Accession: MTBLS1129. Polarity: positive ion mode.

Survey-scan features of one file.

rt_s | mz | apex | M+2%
610 | 787.603 | 2.7e3 | -
612 | 220.026 | 5.1e3 | -
613 | 450.291 | 3.1e3 | -
614 | 166.105 | 6.0e3 | -
614 | 247.167 | 2.7e3 | -
615 | 236.073 | 4.8e3 | -
615 | 620.437 | 3.8e3 | -
615 | 850.552 | 2.6e3 | -
615 | 229.142 | 7.4e3 | -
615 | 810.590 | 3.9e3 | -
616 | 850.546 | 2.5e3 | -
617 | 236.070 | 4.3e3 | -
621 | 236.070 | 4.5e3 | -
622 | 218.151 | 2.8e3 | -
623 | 247.167 | 2.5e3 | -
625 | 248.055 | 3.4e3 | -
625 | 444.337 | 2.8e3 | -
628 | 235.043 | 2.6e3 | -
628 | 220.023 | 5.5e3 | 8
629 | 152.118 | 2.3e3 | -
629 | 218.151 | 2.4e3 | -
629 | 312.153 | 2.6e3 | -
629 | 164.118 | 3.2e3 | -
629 | 167.154 | 2.4e3 | -
630 | 370.358 | 1.0e4 | -
630 | 393.215 | 8.7e3 | -
630 | 167.995 | 8.1e3 | -
630 | 141.001 | 7.6e3 | -
630 | 280.097 | 6.1e3 | -
630 | 316.929 | 4.6e3 | -
630 | 382.314 | 3.4e3 | -
631 | 111.091 | 1.2e4 | -
631 | 138.102 | 8.2e3 | -
631 | 150.102 | 6.2e3 | -
631 | 762.587 | 2.9e3 | -
632 | 97.076 | 6.8e3 | -
634 | 185.115 | 8.1e3 | -
634 | 338.340 | 3.4e3 | -
635 | 229.139 | 1.0e4 | -
635 | 326.876 | 5.7e3 | -
635 | 337.103 | 2.9e3 | -
635 | 561.415 | 2.5e3 | -
635 | 444.337 | 2.5e3 | -
635 | 361.234 | 1.8e4 | -
635 | 121.966 | 1.4e4 | -
635 | 359.240 | 1.3e4 | -
635 | 166.107 | 1.2e4 | -
635 | 149.931 | 1.2e4 | -
635 | 713.442 | 9.8e3 | -
635 | 123.964 | 6.5e3 | -
635 | 301.075 | 5.9e3 | -
635 | 218.151 | 5.7e3 | -
635 | 62.931 | 3.9e3 | -
635 | 191.129 | 3.7e3 | -
635 | 316.929 | 3.2e3 | -
635 | 879.737 | 3.2e3 | -
635 | 605.442 | 2.6e3 | -
635 | 243.941 | 2.4e3 | -
635 | 148.086 | 9.6e3 | -
635 | 532.384 | 7.8e3 | -
635 | 189.113 | 5.9e3 | -
635 | 877.720 | 4.7e3 | -
635 | 204.124 | 4.6e3 | -
635 | 207.124 | 4.2e3 | -
635 | 177.113 | 4.0e3 | -
635 | 216.125 | 2.9e3 | -
635 | 950.478 | 2.8e3 | -
636 | 854.561 | 6.4e3 | -
636 | 797.516 | 1.8e4 | -
636 | 964.534 | 1.7e4 | -
636 | 896.545 | 1.3e4 | -
636 | 830.563 | 1.3e4 | -
636 | 816.584 | 1.2e4 | -
636 | 309.088 | 1.0e4 | -
636 | 858.592 | 7.6e3 | -
636 | 786.883 | 1.7e4 | -
636 | 385.901 | 1.5e4 | -
636 | 477.756 | 1.3e4 | -
636 | 721.475 | 1.2e4 | -
636 | 456.760 | 1.0e4 | -
636 | 818.594 | 9.9e3 | -
636 | 766.052 | 9.6e3 | -
636 | 216.950 | 7.8e3 | -
636 | 473.735 | 6.0e3 | -
636 | 829.534 | 5.5e3 | -
636 | 383.790 | 2.0e4 | -
636 | 404.783 | 1.8e4 | -
636 | 381.742 | 1.7e4 | -
636 | 385.280 | 1.7e4 | -
636 | 386.761 | 1.6e4 | -
636 | 772.056 | 1.4e4 | -
636 | 777.552 | 1.4e4 | -
636 | 364.257 | 1.4e4 | -
636 | 689.556 | 1.4e4 | -
636 | 776.555 | 1.3e4 | -
636 | 339.221 | 1.3e4 | -
636 | 395.757 | 1.2e4 | -
636 | 143.981 | 1.2e4 | -
636 | 336.218 | 1.2e4 | -
636 | 257.939 | 1.2e4 | -
